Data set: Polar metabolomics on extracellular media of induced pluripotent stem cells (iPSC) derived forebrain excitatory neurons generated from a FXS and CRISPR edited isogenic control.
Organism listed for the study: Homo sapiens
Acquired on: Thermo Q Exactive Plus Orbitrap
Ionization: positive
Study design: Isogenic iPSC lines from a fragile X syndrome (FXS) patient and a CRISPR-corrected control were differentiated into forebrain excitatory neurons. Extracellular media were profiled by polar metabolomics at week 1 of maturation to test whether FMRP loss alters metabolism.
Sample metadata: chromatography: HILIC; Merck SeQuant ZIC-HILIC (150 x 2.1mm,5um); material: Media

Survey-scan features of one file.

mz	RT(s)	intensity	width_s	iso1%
132.102	398	6.5e6	38	-
128.071	398	2.4e6	16	-
80.050	398	9.9e5	24	-
73.078	398	7.8e5	13	-
123.103	398	6.2e5	14	-
72.081	399	1.5e8	6	0
86.097	399	4.3e6	18	-
119.090	401	1.5e7	7	3
198.112	401	7.0e5	9	-
308.134	402	2.6e6	14	13
116.058	403	9.7e5	6	-
116.071	406	9.0e8	7	-
342.118	406	1.2e6	16	-
138.053	406	1.1e6	13	-
70.066	408	7.1e7	7	-
90.092	408	1.1e6	51	-
384.144	408	1.0e6	11	18
116.066	409	7.6e6	13	-
116.084	409	2.7e6	11	-
116.064	409	2.4e6	13	-
368.166	409	2.2e6	11	27
116.057	409	1.5e6	7	-
310.107	409	1.3e6	11	-
160.034	409	1.1e6	14	-
116.112	409	1.0e6	23	-
192.576	409	8.4e5	9	-
156.042	409	7.0e5	28	-
157.097	411	2.0e6	21	-
121.087	411	1.6e6	20	-
140.068	411	9.0e5	36	-
116.071	412	1.1e9	8	0
70.066	412	8.9e7	6	7
262.077	412	1.2e6	20	-
355.146	412	6.7e5	11	-
117.074	413	6.5e7	20	8
72.081	413	7.1e6	13	-
70.066	415	8.4e7	11	7
116.031	415	1.7e6	17	-
71.063	415	6.3e5	17	-
98.060	415	6.1e5	20	-
116.067	416	8.3e6	18	3
84.045	416	8.2e5	8	-
473.166	416	5.7e5	26	-
116.076	418	4.7e6	17	-
117.068	418	3.9e6	10	-
165.055	418	3.2e6	16	15
86.097	418	2.7e6	10	-
116.077	418	2.1e6	18	-
123.044	418	1.8e6	16	-
198.089	418	6.1e5	14	-
118.086	419	1.8e7	7	-
182.081	419	1.2e7	16	11
116.082	419	1.9e6	17	-
119.049	419	8.3e5	20	-
91.055	419	6.9e5	16	-
283.132	419	6.4e5	26	-
457.202	420	5.5e6	20	20
136.076	420	4.1e6	14	9
74.097	420	2.7e6	7	-
147.044	420	8.4e5	14	-
240.095	422	3.8e7	24	9
118.075	422	3.6e6	7	-
256.069	422	2.6e6	24	9
200.103	422	1.0e6	20	16
218.123	422	6.1e5	16	-
435.219	423	3.6e6	16	18
84.045	423	1.7e6	13	-
218.113	425	1.0e8	18	9
201.087	425	7.9e6	18	8
147.076	425	5.3e6	20	7
130.050	425	5.3e6	17	-
184.060	425	1.6e6	17	-
219.111	426	1.1e6	16	-
479.184	426	6.0e5	21	-
122.081	430	2.7e6	9	4
144.066	432	1.4e6	11	-
162.104	432	7.2e5	14	-
344.134	433	8.4e5	13	23
118.086	436	2.2e7	179	-
239.106	436	2.0e7	6	8
117.074	436	1.1e7	4	-
132.102	436	4.3e6	12	-
354.169	436	4.0e6	6	-
178.123	436	3.8e6	160	-
86.097	436	3.4e6	45	-
88.076	436	3.0e6	26	-
261.088	436	2.2e6	6	-
206.104	436	1.7e6	50	-
136.076	436	1.2e6	4	7
144.982	436	8.1e5	7	-
188.071	436	8.1e5	6	-
250.051	436	7.6e5	14	7
162.112	438	1.5e8	14	8
234.077	438	2.9e6	13	9
122.081	438	2.1e6	13	-
104.071	439	1.0e6	24	-
123.041	439	6.4e5	30	-
144.066	440	1.3e6	22	-
74.097	443	4.0e6	7	-
72.081	443	2.2e6	16	-
166.053	445	8.9e5	14	7
117.074	448	1.1e6	29	-
130.159	448	9.3e5	42	-
115.087	448	6.0e5	57	-
74.097	449	4.5e6	14	-
132.102	449	3.9e6	12	-
131.118	449	1.8e6	67	-
255.101	449	8.5e5	10	8
113.108	449	7.1e5	13	-
104.071	451	8.0e5	20	-
168.077	453	1.4e7	10	8
402.148	453	1.9e6	10	15
297.111	453	7.3e5	13	12
239.139	453	6.1e5	37	12
380.166	455	1.3e7	13	15
136.062	455	1.7e6	30	-
260.124	455	1.4e6	13	11
362.155	455	9.1e5	13	14
294.118	456	2.2e7	11	12
276.108	456	1.3e6	11	13
342.118	456	8.6e5	11	15
132.102	463	4.2e6	19	-
264.108	465	2.9e6	13	11
72.081	465	1.9e6	6	-
162.076	465	1.8e6	11	6
381.129	465	1.0e6	11	17
246.097	465	7.7e5	11	12
282.118	466	4.8e7	10	11
174.076	466	1.5e6	24	9
128.071	466	8.8e5	37	-
110.072	466	6.1e5	32	-
146.081	466	6.0e5	39	-
212.095	468	3.2e7	42	7
205.068	468	1.2e6	13	7
304.100	469	1.6e7	10	11
102.055	469	1.1e7	6	-
72.081	469	1.8e6	14	-
144.066	469	1.3e6	20	8
74.061	471	1.1e7	6	-
136.062	471	1.5e6	26	-
110.072	474	2.1e6	7	-
72.081	474	1.7e6	6	-
104.071	474	9.2e5	34	6
146.081	474	9.2e5	16	-
120.061	474	6.4e5	7	-
120.081	474	6.3e5	13	-
75.064	476	1.3e6	11	9
120.061	476	7.1e5	9	-
164.029	476	6.5e5	21	-
102.055	478	3.5e7	10	4
74.061	478	3.4e7	6	3
84.045	478	1.3e6	16	4
86.061	478	1.2e6	6	-
97.076	478	6.4e5	20	-
120.066	479	1.3e8	14	0
121.069	479	6.1e6	14	14
125.071	479	6.2e5	23	-
74.061	481	3.4e7	13	3
106.087	481	1.4e6	13	-
203.053	481	1.3e6	17	5
297.111	481	1.1e6	13	13
140.068	481	1.0e6	26	8
168.069	481	9.6e5	20	-
144.066	481	9.2e5	10	-
261.088	481	8.6e5	17	-
194.085	481	7.7e5	29	-
202.107	481	6.6e5	19	15
234.077	482	1.1e7	34	7
132.077	484	2.1e6	6	-
111.056	484	9.1e5	9	-
93.045	484	9.0e5	6	-
95.061	485	1.5e6	9	-
106.087	485	1.4e6	9	6
292.102	485	9.1e5	14	15
132.066	486	4.5e7	14	0
86.061	486	5.5e6	10	5
133.069	486	2.5e6	16	10
86.097	486	2.3e6	13	-
114.055	486	9.6e5	17	6
258.110	486	8.9e5	13	9
119.090	486	8.7e5	34	-
156.082	486	6.9e5	36	-
83.061	488	1.7e6	13	-
250.051	488	1.7e6	37	8
156.070	488	5.8e5	17	-
318.129	489	4.9e6	26	14
132.077	489	2.6e6	10	5
86.097	491	2.4e6	43	-
72.081	491	1.8e6	30	-
157.074	491	1.1e6	56	-
156.070	491	8.2e5	24	-
95.061	492	1.6e6	10	-
156.077	494	1.0e8	56	7
110.072	494	3.4e7	56	6
86.061	494	3.7e6	10	-
178.059	495	1.4e7	20	6
83.061	495	2.0e6	13	-
389.047	495	1.5e6	17	-
93.045	495	1.3e6	50	-
159.149	495	1.0e6	19	-
162.097	495	9.5e5	33	-
367.066	495	8.5e5	27	11
88.076	499	2.9e6	37	-
111.056	501	5.3e6	36	-
131.118	501	2.3e6	30	9
112.087	501	1.0e6	20	8
126.055	501	9.3e5	24	-
220.108	501	6.9e5	33	11
130.050	502	6.7e5	13	-
147.076	502	6.7e5	13	7
268.102	509	3.0e6	14	11
133.061	509	1.5e6	16	6
290.084	509	1.2e6	14	10
74.097	511	4.9e6	52	-
88.076	511	3.1e6	23	-
72.081	511	1.6e6	27	-
112.087	511	1.0e6	10	-
113.108	511	7.6e5	56	-
365.105	512	7.8e6	17	14
95.061	512	1.3e6	7	-
144.066	512	8.5e5	27	-
731.164	512	5.8e5	23	43
130.159	520	9.2e5	17	-
119.090	520	7.8e5	16	-
113.108	520	7.5e5	13	-
576.193	521	1.6e6	26	22
120.081	521	5.7e5	84	8
83.061	522	1.8e6	9	-
156.071	522	5.8e5	10	-
112.087	525	1.4e6	14	-
104.071	525	6.4e5	19	7
106.050	528	8.3e6	10	4
83.061	528	2.2e6	12	5
95.061	528	1.6e6	10	-
88.040	528	1.2e6	14	-
106.050	531	8.4e6	12	-
112.087	531	8.7e5	17	-
445.165	531	5.6e5	22	15
113.108	533	7.4e5	7	-
150.014	533	6.4e5	22	-
95.061	535	1.3e6	26	-
132.102	537	3.0e6	10	-
72.081	537	1.3e6	13	-
130.159	537	7.9e5	10	-
159.076	537	6.7e5	13	7
176.103	538	6.5e5	13	7
113.108	543	7.8e5	12	-
112.087	547	7.6e5	15	-
86.097	550	2.0e6	62	-
130.159	550	8.8e5	22	-
132.102	551	2.8e6	22	-
72.081	551	1.2e6	23	-
88.076	554	3.0e6	72	-
113.108	554	8.5e5	12	-
139.018	554	6.3e5	84	-
136.062	556	9.2e5	179	-
192.033	557	9.6e5	22	8
112.087	557	5.7e5	9	-
74.097	565	5.4e6	15	-
394.145	565	3.2e6	12	16
416.127	565	8.8e5	12	16
95.061	566	8.9e5	16	-
116.071	570	2.9e6	29	-
113.108	570	9.0e5	20	-
214.082	575	1.3e6	19	8
132.102	576	2.8e6	67	-
104.071	576	5.7e5	22	-
309.165	579	2.9e6	14	13
291.155	579	1.1e6	14	13
104.107	579	1.1e6	7	-
139.123	579	6.2e5	62	-
296.097	582	3.6e6	10	10
111.075	582	7.0e5	25	-
104.071	583	6.0e5	20	-
332.109	583	5.6e5	19	16
239.014	585	1.1e6	33	8
74.097	586	6.4e6	12	-
104.107	586	4.9e6	7	-
116.071	586	3.0e6	12	-
111.056	588	3.2e6	38	-
72.081	588	1.1e6	13	-
113.108	588	8.9e5	13	-
119.090	588	7.6e5	9	-
139.123	588	6.5e5	10	-
130.159	592	8.5e5	40	-
116.071	593	2.3e6	10	-
86.097	595	1.5e6	6	-
104.107	596	6.2e7	7	-
72.081	596	1.0e6	16	-
74.097	599	6.7e6	20	-
111.092	599	6.0e5	110	-
86.097	601	1.6e6	6	-
104.103	604	9.7e5	12	-
123.041	605	1.1e6	126	-
351.151	606	9.6e5	13	15
86.097	608	1.6e6	49	-
104.110	608	1.3e6	17	-
104.107	611	1.7e8	19	0
105.111	611	9.6e6	17	2
88.076	611	2.9e6	9	-
116.071	611	2.4e6	25	-
337.172	612	1.1e7	14	13
88.076	615	2.9e6	10	-
309.165	615	2.2e6	13	12
265.139	615	2.1e6	14	10
72.081	615	1.3e6	20	-
291.155	615	7.3e5	13	12
74.097	617	6.4e6	12	-
113.108	617	8.5e5	9	-
265.112	619	1.7e7	30	13
122.071	619	6.5e6	32	6
144.048	622	2.8e6	32	8
130.159	624	8.2e5	7	-
139.018	624	7.0e5	91	-
116.071	628	2.0e6	6	-
140.082	628	9.9e5	13	7
139.123	628	8.5e5	43	-
111.056	628	6.9e5	57	-
111.092	628	6.3e5	20	-
90.092	628	5.8e5	16	-
74.097	634	6.4e6	7	-
123.041	634	9.2e5	31	-
105.111	635	7.4e5	16	-
132.102	637	1.8e6	10	-
72.081	641	1.1e6	15	-
130.159	644	8.0e5	20	-
116.071	646	2.1e6	6	-
132.102	646	2.0e6	25	-
110.072	647	2.3e6	16	-
72.081	651	9.0e5	15	-
74.097	653	7.2e6	7	5
74.097	656	7.9e6	31	-
116.071	656	3.2e6	29	-
130.159	659	8.6e5	15	-
111.092	660	7.8e5	26	-
90.092	660	6.0e5	25	-
88.076	662	2.7e6	10	-
88.076	665	2.9e6	13	-
90.092	665	5.9e5	12	-
74.097	666	8.3e6	9	5
132.102	668	1.9e6	25	-
86.097	669	1.4e6	103	-
130.159	669	9.0e5	29	-
72.081	669	8.6e5	16	-
111.092	678	8.4e5	12	-
90.092	679	6.0e5	16	-
111.092	689	7.9e5	12	-
88.076	691	3.0e6	19	-
123.041	691	9.0e5	41	-
111.092	698	8.2e5	36	-
72.081	700	1.0e6	71	-
116.071	701	2.2e6	25	-
132.102	701	1.8e6	17	-
123.041	703	9.3e5	12	14
130.159	707	8.9e5	17	-
74.097	711	9.0e6	16	5
88.076	711	3.0e6	26	-
132.102	714	1.8e6	13	-
90.092	717	6.2e5	30	-
123.041	718	9.5e5	16	-
88.076	724	3.0e6	6	-
90.092	724	6.5e5	6	-
139.018	724	6.3e5	96	-
74.097	726	9.6e6	17	5
116.071	727	2.0e6	25	-
132.102	733	1.7e6	28	-
123.041	737	9.6e5	29	-
130.159	737	8.8e5	38	-
111.092	745	7.6e5	10	-
90.092	745	5.9e5	9	-
130.159	749	9.1e5	6	-
132.102	750	1.5e6	36	-
72.081	750	1.1e6	16	-
74.097	752	1.0e7	13	-
116.071	752	2.0e6	10	-
90.092	753	6.0e5	9	-
251.160	756	2.0e7	22	11
233.150	756	2.1e6	22	11
462.248	756	1.6e6	20	21
86.097	756	1.0e6	4	-
234.134	756	6.1e5	22	9
129.102	756	6.1e5	7	10
84.081	759	6.7e6	7	-
191.077	761	8.5e5	22	7
129.102	762	9.9e5	20	6
111.092	762	8.9e5	26	-
147.113	763	2.2e7	17	7
130.086	763	1.5e7	17	0
74.097	763	1.2e7	13	-
84.081	763	7.2e6	17	6
116.071	763	2.2e6	12	-
358.200	763	1.2e6	19	14
86.097	763	1.1e6	25	-
131.090	763	9.9e5	17	3
191.103	763	9.4e5	20	7
113.108	766	1.2e6	142	-
104.107	772	6.2e6	6	6
88.076	772	3.9e6	25	-
116.071	772	3.4e6	25	-
239.106	772	2.0e6	6	-
